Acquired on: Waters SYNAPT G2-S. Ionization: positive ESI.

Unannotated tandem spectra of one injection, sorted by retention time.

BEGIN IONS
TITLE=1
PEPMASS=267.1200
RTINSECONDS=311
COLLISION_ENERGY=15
128.0305 22
133.1028 29
149.1328 30
152.0622 25
154.0795 23
173.1252 38
190.9781 30
209.1250 25
262.0406 24
267.1183 100
END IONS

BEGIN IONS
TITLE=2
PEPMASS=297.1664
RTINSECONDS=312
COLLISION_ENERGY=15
129.0741 27
132.9061 43
140.9178 48
142.9786 27
148.9893 27
171.8593 35
177.0249 33
203.0010 35
226.1046 35
297.1667 100
END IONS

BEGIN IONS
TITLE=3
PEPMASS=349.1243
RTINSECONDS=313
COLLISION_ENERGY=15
120.0769 29
152.9502 25
174.0686 40
195.0523 26
207.0467 32
218.0823 25
249.1192 49
291.0860 35
293.1110 39
349.1268 100
END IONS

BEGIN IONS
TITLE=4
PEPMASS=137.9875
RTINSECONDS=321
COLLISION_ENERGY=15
124.0050 85
125.9743 100
END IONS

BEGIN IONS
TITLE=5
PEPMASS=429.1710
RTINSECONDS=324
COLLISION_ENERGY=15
140.9621 4
158.1044 5
177.1177 7
181.0575 10
220.1014 4
253.1417 40
255.1546 100
255.1602 36
256.1618 7
286.7885 7
END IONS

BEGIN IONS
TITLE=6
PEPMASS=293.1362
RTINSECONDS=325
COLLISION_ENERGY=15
133.9837 61
137.1030 100
151.1259 88
166.0113 58
186.9800 57
189.1273 58
215.1443 57
234.8712 78
239.1829 78
269.1241 70
END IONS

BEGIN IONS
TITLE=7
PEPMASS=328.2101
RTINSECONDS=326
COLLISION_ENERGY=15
144.1013 47
186.9502 40
209.8727 100
227.8835 79
231.8248 40
232.1169 56
233.1129 42
240.0177 50
285.0791 51
328.2150 66
END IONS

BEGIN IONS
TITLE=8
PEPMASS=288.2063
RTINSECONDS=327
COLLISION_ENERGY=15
100.9064 84
105.9158 79
127.0894 71
130.0768 77
144.1005 100
145.1064 93
146.1094 66
181.0998 62
258.8336 80
264.7948 59
END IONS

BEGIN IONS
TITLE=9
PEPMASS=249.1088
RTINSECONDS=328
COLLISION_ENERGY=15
131.0830 27
132.9037 100
145.1033 24
149.9068 59
150.0556 22
150.0624 22
150.9091 27
154.9874 19
167.0702 18
209.8213 21
END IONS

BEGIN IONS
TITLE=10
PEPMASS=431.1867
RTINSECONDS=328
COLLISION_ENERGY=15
178.0413 56
191.0024 39
241.2801 36
252.0911 100
255.1564 98
297.0799 34
301.2027 56
319.7707 39
341.1350 47
411.0255 33
END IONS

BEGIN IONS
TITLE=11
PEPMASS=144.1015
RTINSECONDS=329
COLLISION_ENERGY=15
103.0495 48
115.0562 69
119.0850 59
126.0478 83
129.0855 100
132.0836 79
144.1055 62
END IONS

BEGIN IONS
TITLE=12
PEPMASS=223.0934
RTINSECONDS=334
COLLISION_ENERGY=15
105.0728 67
137.0961 43
142.0736 39
164.0817 34
165.0686 100
167.1041 35
181.0383 41
195.1140 36
212.0773 58
212.0842 52
END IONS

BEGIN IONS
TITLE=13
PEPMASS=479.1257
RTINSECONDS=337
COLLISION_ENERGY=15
153.0228 24
165.0227 38
171.0337 16
259.1031 25
290.0545 17
303.0853 100
303.0913 53
303.1503 14
426.2782 15
479.1309 38
END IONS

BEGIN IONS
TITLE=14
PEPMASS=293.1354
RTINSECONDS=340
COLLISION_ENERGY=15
121.0668 83
155.0824 68
184.1273 47
195.1201 64
203.0860 53
209.0748 56
233.1568 48
236.1281 62
265.0805 47
293.1382 100
END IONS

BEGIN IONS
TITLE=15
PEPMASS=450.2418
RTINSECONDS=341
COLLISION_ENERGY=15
133.1010 19
190.0460 19
200.8664 15
226.0880 18
275.1214 19
330.1088 16
363.0269 18
387.2055 25
428.1982 16
450.2358 100
END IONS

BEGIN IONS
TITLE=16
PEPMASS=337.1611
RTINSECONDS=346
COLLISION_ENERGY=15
105.0682 50
135.1175 47
147.0807 46
159.0785 47
165.0009 50
172.1286 91
199.1490 60
222.2192 51
337.1570 100
337.1660 47
END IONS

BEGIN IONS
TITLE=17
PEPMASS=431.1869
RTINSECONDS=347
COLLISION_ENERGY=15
255.1561 100
256.1603 13
431.1842 7
END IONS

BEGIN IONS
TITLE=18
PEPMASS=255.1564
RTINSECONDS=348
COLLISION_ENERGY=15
111.0568 100
114.9839 87
115.0545 65
131.0834 67
133.1018 67
145.1054 66
164.0516 94
165.0690 73
169.0497 90
173.0925 63
END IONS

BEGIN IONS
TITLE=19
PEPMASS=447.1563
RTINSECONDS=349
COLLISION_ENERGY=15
153.0178 59
175.1154 61
177.1279 59
235.1378 68
237.1450 84
250.0261 55
253.1057 62
253.1116 100
271.0876 56
275.1288 67
END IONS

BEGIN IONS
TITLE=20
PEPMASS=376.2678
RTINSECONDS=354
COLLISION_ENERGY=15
117.0688 82
135.1197 61
143.0732 61
175.0042 59
177.0117 61
193.1602 59
248.0499 68
253.0722 68
295.1228 100
317.1848 68
END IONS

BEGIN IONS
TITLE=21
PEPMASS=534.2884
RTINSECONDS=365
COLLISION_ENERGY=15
162.0779 17
246.0337 26
274.0636 11
318.0543 34
319.0537 11
358.2585 100
359.1821 25
359.2613 12
361.2005 46
534.2830 12
END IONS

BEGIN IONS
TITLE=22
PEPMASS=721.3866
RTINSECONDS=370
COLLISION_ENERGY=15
111.0437 4
219.1127 5
377.1328 4
438.3179 6
458.2000 4
478.1877 6
519.6797 3
575.2273 6
611.9334 4
721.3887 100
END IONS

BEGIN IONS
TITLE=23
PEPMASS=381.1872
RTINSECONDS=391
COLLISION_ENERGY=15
115.0541 13
116.0593 11
143.0874 19
217.1253 14
229.1598 12
251.0970 14
254.2321 13
365.1929 11
381.1846 100
381.1922 75
END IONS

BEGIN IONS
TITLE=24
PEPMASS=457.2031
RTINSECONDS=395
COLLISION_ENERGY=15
281.1696 37
281.1752 23
282.1757 8
283.1870 100
284.1923 6
457.2027 3
END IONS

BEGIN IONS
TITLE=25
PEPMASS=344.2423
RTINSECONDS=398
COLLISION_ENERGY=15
105.0702 25
119.0851 18
123.1160 17
145.1024 19
178.0747 17
183.0817 18
261.1165 18
283.1686 20
329.1708 17
344.2412 100
END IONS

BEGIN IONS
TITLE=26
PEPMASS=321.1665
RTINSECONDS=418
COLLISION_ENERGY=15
117.0693 2
125.0601 2
141.0720 2
162.0162 2
173.1317 2
191.1112 2
201.1627 4
225.1639 2
247.1534 2
321.1667 100
END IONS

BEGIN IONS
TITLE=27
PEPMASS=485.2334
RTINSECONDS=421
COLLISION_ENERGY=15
309.1653 5
309.2029 100
310.2041 18
311.1980 19
311.2188 87
312.2209 11
369.1239 4
413.2655 7
470.2867 5
485.2346 10
END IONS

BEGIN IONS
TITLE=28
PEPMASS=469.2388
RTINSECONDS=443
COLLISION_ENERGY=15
138.1413 4
293.1158 5
293.2081 100
294.2023 5
294.2138 22
295.1894 6
318.8970 4
335.2199 7
434.6710 5
469.2356 16
END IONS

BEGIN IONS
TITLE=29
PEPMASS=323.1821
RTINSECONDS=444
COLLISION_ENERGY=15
117.0700 17
129.0699 33
131.0864 19
135.0229 19
135.0833 20
171.0782 28
173.1331 22
181.1013 26
263.7994 18
323.1824 100
END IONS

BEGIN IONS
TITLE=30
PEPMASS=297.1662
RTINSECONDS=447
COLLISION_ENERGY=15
105.0705 96
115.0523 71
123.0794 65
133.1005 73
141.0756 65
145.1056 94
156.9816 71
195.1154 65
209.0808 78
241.1254 100
END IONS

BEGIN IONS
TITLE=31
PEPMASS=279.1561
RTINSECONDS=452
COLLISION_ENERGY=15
105.0724 61
119.0859 79
121.1015 61
128.0591 76
134.0959 76
135.1169 100
137.9747 67
165.0954 73
166.0844 71
201.0473 71
END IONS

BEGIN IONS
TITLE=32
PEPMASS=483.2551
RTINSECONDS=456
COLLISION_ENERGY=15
147.0815 19
299.1403 21
307.2162 43
307.2239 49
308.2277 30
309.2407 100
359.0501 21
441.2171 29
444.2376 18
461.3698 21
END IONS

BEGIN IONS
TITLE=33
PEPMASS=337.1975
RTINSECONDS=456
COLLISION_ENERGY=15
128.0013 80
182.1126 81
182.9976 83
215.1827 62
217.0001 62
221.1351 64
221.8864 74
230.1167 100
308.1009 76
327.7504 64
END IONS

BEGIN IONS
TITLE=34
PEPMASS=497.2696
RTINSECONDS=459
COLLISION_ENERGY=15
156.1562 4
217.0323 8
244.8610 5
321.2386 100
322.2350 6
322.2427 15
323.2153 4
323.2575 6
412.6793 4
497.2716 20
END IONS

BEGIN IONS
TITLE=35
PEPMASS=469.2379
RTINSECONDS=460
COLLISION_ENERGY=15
156.9758 44
180.9781 32
245.1530 29
275.1975 39
276.2498 36
289.1512 30
293.2045 29
295.2244 100
350.1674 29
437.2540 34
END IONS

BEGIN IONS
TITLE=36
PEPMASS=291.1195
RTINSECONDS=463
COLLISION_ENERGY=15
117.0711 19
119.0838 22
133.1024 40
135.9596 19
168.0839 39
203.1442 20
227.0745 25
230.1994 31
263.0583 22
291.1172 100
END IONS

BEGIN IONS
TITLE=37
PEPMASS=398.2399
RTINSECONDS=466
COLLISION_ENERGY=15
398.2397 100
END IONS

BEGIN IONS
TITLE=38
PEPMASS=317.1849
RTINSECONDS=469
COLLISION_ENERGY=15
108.0894 60
136.1616 82
149.0615 100
159.1154 58
162.0693 49
187.1092 53
195.9364 56
204.8143 47
205.0115 80
276.8722 55
END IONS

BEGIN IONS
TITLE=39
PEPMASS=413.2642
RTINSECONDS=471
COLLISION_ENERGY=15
107.0867 13
108.0160 11
179.1447 12
206.2073 11
221.9463 13
233.0513 12
237.1793 15
342.7945 11
406.7455 12
413.2667 100
END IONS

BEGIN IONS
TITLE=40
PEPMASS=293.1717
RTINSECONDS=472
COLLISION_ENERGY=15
120.0797 64
135.0777 61
140.9172 38
163.9503 43
171.0837 47
191.1049 40
194.9186 31
215.1443 34
223.1128 35
228.1977 100
END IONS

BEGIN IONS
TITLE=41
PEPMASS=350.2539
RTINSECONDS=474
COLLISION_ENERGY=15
114.0780 39
115.0932 100
152.9169 61
214.0366 45
257.1338 40
275.2410 41
282.8075 41
303.1415 41
305.2113 42
311.3729 40
END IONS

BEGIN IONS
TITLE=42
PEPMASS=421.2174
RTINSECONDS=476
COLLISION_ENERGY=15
119.0582 77
157.1050 77
227.0655 93
265.1508 57
270.0319 46
279.0976 100
283.1718 48
305.9772 54
323.1546 61
405.4074 86
END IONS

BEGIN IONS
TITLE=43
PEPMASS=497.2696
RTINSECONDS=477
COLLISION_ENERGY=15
123.0789 21
144.0084 21
163.0065 17
163.0817 23
199.0207 49
251.0439 17
303.2354 22
321.2408 100
390.1640 20
497.2690 35
END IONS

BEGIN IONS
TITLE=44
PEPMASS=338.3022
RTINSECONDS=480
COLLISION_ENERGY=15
155.0869 25
174.9805 25
187.1407 34
203.1834 25
226.1060 30
252.1466 29
255.1239 26
276.2868 27
278.9085 28
338.3056 100
END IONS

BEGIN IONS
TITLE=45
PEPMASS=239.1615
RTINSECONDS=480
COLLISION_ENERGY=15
115.0549 77
130.0743 59
155.1083 44
178.0566 38
180.0898 100
204.0969 49
227.1591 69
228.2519 44
END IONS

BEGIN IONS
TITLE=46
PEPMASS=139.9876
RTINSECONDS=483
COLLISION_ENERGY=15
109.4017 100
END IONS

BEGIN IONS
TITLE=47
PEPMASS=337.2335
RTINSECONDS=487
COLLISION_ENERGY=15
106.9804 21
127.0350 29
227.9591 35
240.7339 23
260.2432 36
272.0923 22
298.7094 20
310.3181 20
319.1412 24
337.2331 100
END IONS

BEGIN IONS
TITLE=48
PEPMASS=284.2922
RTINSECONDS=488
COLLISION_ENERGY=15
107.0862 76
115.9631 52
165.0680 50
181.0952 60
199.0934 50
209.0160 60
221.8505 50
252.0424 56
253.7137 100
254.2736 48
END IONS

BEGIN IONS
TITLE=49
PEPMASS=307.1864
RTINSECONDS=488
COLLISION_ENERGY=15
121.0643 69
133.0629 44
144.0897 54
156.8920 100
158.0674 48
182.1005 46
209.8739 46
245.1877 50
245.8936 69
265.1791 85
END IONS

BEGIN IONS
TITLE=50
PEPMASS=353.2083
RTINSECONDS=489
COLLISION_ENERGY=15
119.0876 66
135.1149 74
161.1303 100
173.1308 83
175.2284 80
210.8732 71
213.1636 63
238.0915 100
288.9125 63
297.2509 69
END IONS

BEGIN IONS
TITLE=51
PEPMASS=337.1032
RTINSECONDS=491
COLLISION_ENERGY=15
119.0818 79
120.8909 64
136.0247 74
221.2590 76
253.8065 66
274.8336 64
315.0029 69
327.8389 66
330.8268 88
337.1062 100
END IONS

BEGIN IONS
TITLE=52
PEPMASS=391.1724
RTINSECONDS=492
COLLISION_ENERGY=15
121.1015 53
135.0564 100
149.0187 53
149.0240 58
186.8926 82
199.1027 51
239.1004 56
263.1277 67
264.8025 76
333.1450 62
END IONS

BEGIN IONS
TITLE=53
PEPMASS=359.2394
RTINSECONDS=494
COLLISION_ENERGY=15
121.1017 5
122.0158 4
254.7721 5
257.2619 6
257.9081 3
268.1842 3
278.1812 5
286.6966 3
330.1404 4
359.2393 100
END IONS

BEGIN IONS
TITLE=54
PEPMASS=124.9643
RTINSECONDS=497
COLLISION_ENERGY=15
109.0766 100
114.9381 35
END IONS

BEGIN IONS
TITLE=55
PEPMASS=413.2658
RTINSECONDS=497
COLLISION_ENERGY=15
184.8908 61
185.8871 32
189.0189 34
190.9721 29
194.0611 27
202.9870 33
219.0634 81
371.1839 33
396.2289 49
413.2639 100
END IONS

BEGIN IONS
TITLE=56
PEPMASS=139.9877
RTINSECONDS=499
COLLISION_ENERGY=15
100.9538 100
100.9735 84
108.0821 90
114.1310 81
115.8369 71
117.9928 76
124.1556 90
135.9406 86
END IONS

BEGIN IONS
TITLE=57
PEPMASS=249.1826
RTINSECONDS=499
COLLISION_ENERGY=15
118.0452 57
127.8857 43
131.0833 44
132.9037 100
137.9889 62
149.9079 64
155.9576 64
190.0789 49
196.1093 72
221.9127 72
END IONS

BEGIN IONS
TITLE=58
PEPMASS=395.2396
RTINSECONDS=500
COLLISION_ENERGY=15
115.9671 53
121.0657 47
144.8654 57
180.9024 47
227.9502 39
293.0593 78
295.7054 100
333.8559 47
395.2380 55
395.2444 93
END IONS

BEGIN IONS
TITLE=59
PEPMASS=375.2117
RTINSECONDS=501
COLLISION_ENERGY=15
131.0883 61
145.1029 55
158.0828 36
168.8954 41
244.8898 48
255.2346 68
263.2012 43
276.0868 70
359.2206 100
359.2500 57
END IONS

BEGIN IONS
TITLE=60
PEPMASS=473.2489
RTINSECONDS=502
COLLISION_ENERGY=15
113.9660 30
150.8304 22
162.1391 28
297.2210 22
337.0215 25
424.0278 32
427.7804 26
432.8247 23
461.2521 24
473.2510 100
END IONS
